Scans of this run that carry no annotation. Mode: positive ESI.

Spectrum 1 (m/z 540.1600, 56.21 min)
149.0443 [724]
150.0432 [182]
151.0410 [520]
167.0549 [258]
169.0516 [150]
223.0806 [84]
227.0385 [84]
241.0906 [65]
268.2993 [68]
281.0505 [139]
282.0505 [145]
283.0473 [502]
284.0473 [196]
285.0446 [241]
296.3307 [76]
299.0609 [303]
300.0612 [252]
301.0580 [999]
302.0590 [288]
303.0553 [424]
346.9729 [313]
347.9719 [148]
348.9702 [228]
361.0248 [90]
363.0230 [103]
417.0339 [99]
418.0338 [64]
419.0308 [198]

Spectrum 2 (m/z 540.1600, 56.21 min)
283.1604 [107]
285.2179 [54]
507.2839 [336]
522.4199 [136]
523.3237 [999]

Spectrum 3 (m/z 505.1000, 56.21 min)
149.0444 [999]
150.0431 [132]
151.0409 [316]
167.0547 [374]
169.0514 [127]
221.0834 [195]
223.0795 [105]
239.0942 [84]
241.0916 [60]
281.0497 [264]
282.0503 [132]
283.0479 [317]
299.0605 [498]
300.0602 [232]
301.0578 [632]
328.9606 [47]
343.0128 [100]
344.9749 [154]
345.9760 [126]
346.9731 [431]
359.0285 [85]
361.0242 [232]
415.0338 [90]
416.0371 [74]
417.0333 [611]
445.2726 [78]
449.3576 [44]

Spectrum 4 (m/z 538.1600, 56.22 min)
149.0444 [786]
150.0431 [80]
151.0410 [199]
167.0550 [273]
169.0513 [57]
221.0836 [119]
223.0645 [94]
225.0571 [69]
239.0943 [84]
241.0902 [41]
281.0503 [468]
282.0508 [209]
283.0476 [506]
299.0608 [894]
300.0610 [403]
301.0579 [999]
343.0136 [87]
344.9751 [133]
345.9740 [70]
346.9732 [270]
359.0274 [81]
360.0272 [61]
361.0245 [226]
415.0341 [105]
416.0354 [121]
417.0335 [796]
505.1042 [62]

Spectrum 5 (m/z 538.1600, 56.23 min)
281.2316 [78]
283.1729 [112]
505.3117 [333]
521.2687 [999]
521.9323 [52]

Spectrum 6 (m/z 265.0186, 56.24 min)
149.0991 [96]
153.1764 [81]
182.1291 [121]
230.9885 [67]
247.2960 [999]
250.1861 [97]

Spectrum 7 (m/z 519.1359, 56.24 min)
149.0443 [636]
167.0550 [200]
174.8904 [41]
221.0845 [68]
223.0623 [73]
225.0409 [84]
239.0946 [86]
281.0499 [522]
283.0266 [44]
299.0608 [999]
344.9746 [273]
359.0277 [200]
390.3395 [44]
415.0349 [198]
437.5160 [43]

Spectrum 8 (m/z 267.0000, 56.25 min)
128.9561 [625]
181.1225 [630]
207.7706 [667]
216.9559 [768]
228.8004 [598]
257.1445 [640]
258.9199 [999]

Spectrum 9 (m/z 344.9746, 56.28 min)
95.1131 [73]
220.1728 [189]
244.2587 [47]
246.2353 [102]
290.2717 [444]
317.1227 [197]
327.0694 [999]
329.0216 [129]
340.3127 [108]

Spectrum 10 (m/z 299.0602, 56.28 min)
93.0397 [836]
218.1541 [999]

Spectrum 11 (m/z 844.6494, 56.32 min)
184.1025 [345]
657.8638 [121]
658.9084 [205]
659.8029 [999]
660.9564 [43]
786.8481 [406]
826.9056 [302]

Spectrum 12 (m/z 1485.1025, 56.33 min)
586.9860 [50]
602.9397 [139]
629.7837 [90]
692.9186 [54]
694.3731 [87]
722.8687 [146]
737.4349 [158]
742.8014 [57]
744.9980 [107]
750.8864 [59]
760.9627 [470]
761.8253 [185]
763.0116 [336]
768.9241 [80]
782.9100 [65]
784.7279 [117]
786.8813 [999]
787.9954 [214]
790.3157 [51]
907.8932 [86]
1147.3330 [116]
1196.2572 [62]
1232.1472 [76]
1241.5519 [96]
1307.9384 [77]
1328.0847 [108]
1329.4050 [51]
1414.2310 [54]

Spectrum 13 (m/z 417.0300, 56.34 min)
111.1511 [64]
123.0910 [43]
165.1271 [52]
179.2244 [58]
217.2488 [46]
271.3326 [46]
327.0318 [356]
328.0757 [999]
329.0528 [849]
330.1188 [99]
331.2277 [62]
346.0179 [93]
359.4309 [43]
361.3754 [96]
399.7122 [305]
402.0975 [47]
413.7979 [95]

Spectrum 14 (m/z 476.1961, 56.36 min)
149.0444 [846]
167.0550 [384]
221.0836 [942]
225.0422 [999]
227.0215 [46]
239.0941 [614]
281.0504 [329]
285.0095 [47]
295.1021 [608]
299.0610 [667]
313.1136 [102]
355.0674 [123]
369.1205 [276]

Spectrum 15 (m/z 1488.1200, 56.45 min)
308.3206 [307]
577.6172 [73]
620.1450 [93]
629.1680 [142]
718.9196 [147]
724.2617 [102]
744.8848 [169]
745.5239 [105]
747.3342 [145]
761.9753 [159]
770.8192 [307]
786.9158 [470]
787.9720 [699]
788.9291 [792]
789.6517 [144]
839.4065 [95]
856.1328 [90]
884.9645 [974]
886.0522 [733]
910.9481 [999]
912.0624 [533]
927.3308 [171]
1092.6459 [84]
1154.5027 [78]
1277.9124 [72]
1384.3306 [145]
1445.6816 [117]
1450.4258 [171]

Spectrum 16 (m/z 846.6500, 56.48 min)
184.1176 [999]
185.1790 [329]
186.1261 [93]
246.2922 [111]
562.6197 [81]
591.8600 [74]
605.9012 [41]
661.9528 [333]
695.7968 [42]
761.9336 [149]
775.9255 [50]
787.0641 [63]
787.8453 [53]
788.9818 [369]
808.9926 [46]
809.8469 [45]
811.1951 [46]
828.9606 [244]

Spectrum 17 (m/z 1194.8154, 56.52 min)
563.3881 [164]
619.4543 [242]
675.5482 [444]
729.4169 [631]
731.6312 [527]
785.4050 [999]
787.7634 [114]
839.7321 [43]
840.9982 [218]
841.6132 [700]
843.7378 [125]
897.0956 [189]
897.7140 [373]
899.8470 [127]
953.5712 [180]

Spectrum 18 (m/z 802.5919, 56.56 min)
184.0791 [999]
198.1135 [44]
520.5677 [69]
577.7924 [101]
619.7804 [90]
661.7736 [513]
743.7212 [211]
784.8782 [470]

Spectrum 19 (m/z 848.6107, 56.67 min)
246.1979 [999]
246.8710 [167]
603.7552 [559]

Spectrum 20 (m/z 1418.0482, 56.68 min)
337.4159 [46]
364.3258 [113]
577.6827 [999]
700.7346 [392]
718.6776 [694]
941.0737 [152]

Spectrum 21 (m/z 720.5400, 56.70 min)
184.0728 [999]
185.0767 [137]
186.0776 [56]
579.5233 [276]

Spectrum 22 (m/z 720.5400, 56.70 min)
184.1419 [145]
577.7316 [131]
578.7347 [546]
579.7189 [999]

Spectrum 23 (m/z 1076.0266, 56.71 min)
329.1514 [91]
424.3570 [67]
472.5531 [107]
473.2725 [63]
474.8515 [104]
491.4073 [64]
538.8347 [999]
539.5904 [71]
606.6051 [68]
680.6831 [92]
733.6993 [89]
734.7479 [355]
760.8568 [98]
761.9719 [133]
762.9779 [320]
807.1147 [514]
809.8612 [62]
816.8845 [125]
901.2878 [64]
933.8055 [73]
964.1552 [191]
1002.3523 [113]
1019.1871 [70]
1044.2670 [151]
1046.3198 [140]
1058.1976 [526]
1059.0715 [380]
1064.5300 [85]

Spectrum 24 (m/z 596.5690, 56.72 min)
272.2896 [410]
426.5068 [43]
468.7397 [96]
482.6704 [44]
496.7968 [40]
520.7639 [48]
534.8213 [132]
536.6632 [46]
538.1901 [105]
538.8100 [244]
539.6925 [50]
540.5781 [128]
549.8147 [50]
560.6904 [46]
561.6840 [77]
577.8115 [175]
578.7723 [999]
579.7027 [231]

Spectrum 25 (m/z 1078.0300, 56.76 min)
457.3325 [145]
472.5476 [198]
474.1660 [402]
490.9330 [156]
493.4182 [133]
517.5079 [628]
538.8864 [819]
539.8250 [176]
540.7618 [414]
569.0103 [146]
574.8756 [540]
575.8753 [170]
591.8554 [216]
611.3821 [182]
670.3366 [162]
737.7970 [176]
748.9517 [155]
837.7865 [185]
922.3602 [135]
966.1910 [189]
1008.2938 [141]
1014.3622 [257]
1019.1525 [168]
1023.2969 [207]
1044.2261 [151]
1046.3652 [320]
1060.1454 [999]
1061.3467 [216]

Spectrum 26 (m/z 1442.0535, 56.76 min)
361.4292 [138]
364.4108 [250]
577.7133 [999]
578.4692 [41]
583.6737 [57]
601.7546 [319]
656.8811 [40]
700.7421 [56]
706.7560 [59]
718.7648 [633]
719.7643 [41]
723.6430 [63]
724.7711 [912]
742.9166 [134]
786.8236 [712]
787.9193 [338]
788.8965 [82]
941.0292 [124]

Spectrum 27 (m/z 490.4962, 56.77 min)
253.0544 [999]
471.8559 [55]
472.6877 [180]

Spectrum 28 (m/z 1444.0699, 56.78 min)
390.4320 [195]
577.7449 [999]
578.8338 [139]
585.7366 [70]
718.7181 [597]
719.8082 [78]
720.7910 [57]
725.8801 [177]
726.8950 [685]
743.8986 [44]
786.8876 [172]
787.9661 [196]
788.9153 [44]
942.5178 [40]
967.0870 [153]

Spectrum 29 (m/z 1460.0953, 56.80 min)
577.7581 [894]
601.7338 [999]
602.6307 [71]
718.7760 [514]
740.8793 [76]
742.0369 [256]
742.7953 [895]
760.9178 [51]
787.0833 [76]
787.8411 [79]

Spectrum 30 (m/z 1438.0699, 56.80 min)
577.7392 [641]
578.7354 [999]
579.7161 [457]
718.6212 [336]
719.7377 [689]
720.7382 [307]

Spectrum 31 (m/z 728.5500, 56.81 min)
337.2726 [560]
338.2759 [999]
339.2793 [565]
340.2921 [75]
390.2747 [114]
391.2787 [159]
392.2817 [82]

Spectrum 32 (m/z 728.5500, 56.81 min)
337.4171 [185]
338.4064 [215]
388.4083 [68]
389.4451 [87]
390.4417 [907]
391.4264 [999]
392.4160 [327]
709.8159 [345]
710.8147 [244]

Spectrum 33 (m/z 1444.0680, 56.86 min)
337.4199 [82]
338.4088 [66]
390.4645 [229]
391.4802 [167]
392.4684 [64]
577.7373 [647]
578.7282 [999]
579.7549 [479]
586.7695 [49]
603.7442 [40]
718.8741 [330]
719.8239 [526]
720.8642 [311]
726.8201 [430]
727.7826 [754]
728.7527 [377]
788.8718 [73]
967.2277 [63]
968.0908 [178]
969.0906 [184]
1305.5084 [41]

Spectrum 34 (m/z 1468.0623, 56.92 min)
361.4065 [129]
362.3239 [55]
390.3829 [537]
391.4717 [136]
577.7739 [901]
578.7090 [571]
601.7919 [95]
602.7875 [91]
627.8160 [90]
628.7620 [241]
718.7267 [585]
719.7892 [387]
724.5680 [53]
732.9009 [57]
734.9635 [66]
742.7616 [55]
743.7654 [142]
744.9254 [58]
749.6019 [82]
750.7299 [850]
751.7509 [999]
768.7802 [197]
769.9509 [94]
786.8250 [65]
787.9037 [104]
967.0289 [188]
968.1105 [223]
991.0688 [74]

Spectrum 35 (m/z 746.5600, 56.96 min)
184.0941 [169]
603.7970 [77]
604.7328 [148]
605.7296 [999]

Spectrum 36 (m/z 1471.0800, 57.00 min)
390.4325 [236]
578.8231 [75]
579.7951 [41]
585.6997 [70]
586.6990 [51]
603.7342 [999]
604.7659 [947]
720.8348 [44]
726.7394 [462]
727.8097 [467]
744.7521 [652]
745.8437 [474]
751.9570 [50]
752.9193 [63]
786.9002 [51]
993.1273 [72]
994.1240 [187]

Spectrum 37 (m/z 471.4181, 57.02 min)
173.1343 [190]
201.2078 [999]
201.9600 [49]
243.2492 [54]

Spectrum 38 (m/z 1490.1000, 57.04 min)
603.7411 [697]
604.7339 [999]
605.7372 [482]
744.7689 [455]
745.7983 [639]
746.7898 [315]

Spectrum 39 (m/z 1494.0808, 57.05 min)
361.4342 [102]
390.4739 [389]
585.9000 [44]
603.8097 [999]
609.7053 [67]
627.6956 [577]
707.7319 [58]
708.8983 [52]
726.7945 [212]
732.9659 [125]
733.9373 [74]
734.9307 [418]
744.1166 [70]
744.7869 [592]
748.8457 [69]
750.1527 [98]
750.8161 [729]
760.9174 [312]
761.9075 [91]
767.8663 [92]
768.8200 [396]
774.9373 [103]
786.9683 [85]
787.8461 [69]
944.0072 [73]
945.1543 [59]
993.1362 [122]
1017.2209 [105]

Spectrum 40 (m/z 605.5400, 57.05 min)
135.1045 [190]
136.1803 [58]
152.1887 [54]
163.1455 [99]
181.2319 [53]
493.5163 [92]
512.7369 [61]
529.7123 [93]
530.7383 [635]
531.7286 [305]
548.8348 [187]
549.5828 [999]
586.9341 [149]
587.8173 [294]

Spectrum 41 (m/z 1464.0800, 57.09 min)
577.6793 [573]
578.6847 [648]
579.7161 [266]
603.7438 [739]
604.7526 [999]
605.7493 [457]
717.9507 [62]
718.7516 [266]
719.7171 [375]
720.7566 [234]
744.7417 [480]
745.7896 [575]
746.7679 [454]

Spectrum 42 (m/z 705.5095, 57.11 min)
184.1282 [999]
185.1220 [106]
365.4097 [42]
503.5821 [44]
562.7917 [92]
563.6951 [182]
564.7727 [163]
593.5850 [94]
606.7528 [44]
607.7894 [224]
645.8336 [113]
646.8227 [61]
647.7189 [550]
649.5196 [410]
659.8547 [40]
669.0627 [60]
686.8938 [258]
687.8775 [494]
688.7500 [92]

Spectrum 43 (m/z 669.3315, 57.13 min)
295.3554 [853]
340.1252 [304]
651.0568 [133]
652.3934 [999]

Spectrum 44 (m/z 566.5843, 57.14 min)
531.7994 [44]
548.7948 [680]
549.6927 [999]

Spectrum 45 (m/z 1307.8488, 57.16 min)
309.7592 [134]
324.1756 [112]
492.7551 [152]
530.4847 [127]
649.5264 [376]
663.5151 [118]
707.6539 [260]
716.6021 [157]
760.9236 [128]
770.9448 [211]
786.9542 [369]
854.2523 [165]
889.1782 [195]
898.4619 [213]
934.5348 [104]
944.2091 [192]
951.4547 [289]
1004.9061 [198]
1015.0891 [336]
1017.1151 [999]
1048.1293 [102]
1056.4580 [101]
1105.1309 [102]
1120.2947 [135]
1150.1493 [404]
1195.3575 [212]
1206.0750 [241]
1290.2356 [334]

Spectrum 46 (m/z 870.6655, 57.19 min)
184.1502 [181]
260.2752 [40]
536.8447 [42]
557.9388 [52]
560.6703 [65]
561.7513 [48]
573.9048 [44]
577.8009 [70]
589.0164 [43]
603.9014 [51]
614.7990 [45]
615.7155 [116]
665.7316 [45]
685.8693 [417]
699.8727 [49]
716.1877 [53]
750.0160 [76]
757.9501 [140]
758.9427 [70]
811.3359 [158]
812.7902 [999]
813.8564 [68]
823.5182 [63]
839.0236 [96]
852.0880 [67]
853.0067 [442]
854.0758 [73]

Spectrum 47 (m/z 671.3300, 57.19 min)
340.2594 [109]
341.1855 [64]
342.1920 [228]
652.9075 [67]
653.9444 [592]
654.5693 [999]

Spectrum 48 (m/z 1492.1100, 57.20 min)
603.7727 [373]
604.7596 [915]
605.7605 [999]
606.7328 [716]
607.7336 [155]
706.7913 [50]
732.9673 [55]
744.7638 [251]
745.8210 [505]
746.8065 [738]
747.7778 [499]
748.8224 [163]
760.9206 [76]
766.8577 [79]
786.9133 [103]

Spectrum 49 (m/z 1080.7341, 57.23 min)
558.8396 [41]
576.7507 [299]
594.7269 [118]
738.9138 [60]
900.9658 [109]
918.0145 [41]
918.9318 [102]
1062.3595 [74]
1063.0415 [999]
1064.0908 [41]

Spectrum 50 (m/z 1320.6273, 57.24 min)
508.2709 [379]
517.7650 [188]
562.5218 [219]
605.7139 [252]
717.6072 [177]
762.7402 [191]
787.0403 [395]
787.9758 [999]
828.8040 [322]
838.8507 [163]
849.7013 [414]
865.7089 [299]
893.2427 [159]
981.9542 [375]
983.4662 [505]
1021.0465 [369]
1029.1499 [314]
1030.0266 [290]
1099.9094 [216]
1117.7544 [698]
1141.3223 [168]
1152.6537 [345]
1187.8322 [258]
1227.9800 [468]
1238.9501 [158]
1256.5793 [329]
1277.0591 [155]
1302.4850 [452]

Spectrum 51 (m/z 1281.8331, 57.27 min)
337.0153 [389]
344.2647 [240]
557.7500 [280]
580.5673 [320]
592.4915 [293]
614.5530 [391]
635.9536 [334]
660.6564 [232]
695.8760 [323]
724.6383 [643]
745.8656 [242]
876.9176 [272]
912.2361 [369]
927.8547 [270]
943.1196 [450]
991.4756 [999]
994.4113 [259]
1004.0345 [263]
1057.8795 [379]
1146.0266 [392]
1157.9703 [281]
1174.0568 [223]
1206.0521 [542]
1223.2524 [365]
1224.3214 [378]
1235.5414 [603]
1248.6792 [695]
1264.7700 [456]

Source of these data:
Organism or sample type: Homo sapiens
Mass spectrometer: LTQ Orbitrap Velos
Time: 24 h
Method: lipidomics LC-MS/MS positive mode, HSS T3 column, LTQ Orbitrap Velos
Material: primary human airway epithelial cells
Treatment: icMERS-CoV infection
Project: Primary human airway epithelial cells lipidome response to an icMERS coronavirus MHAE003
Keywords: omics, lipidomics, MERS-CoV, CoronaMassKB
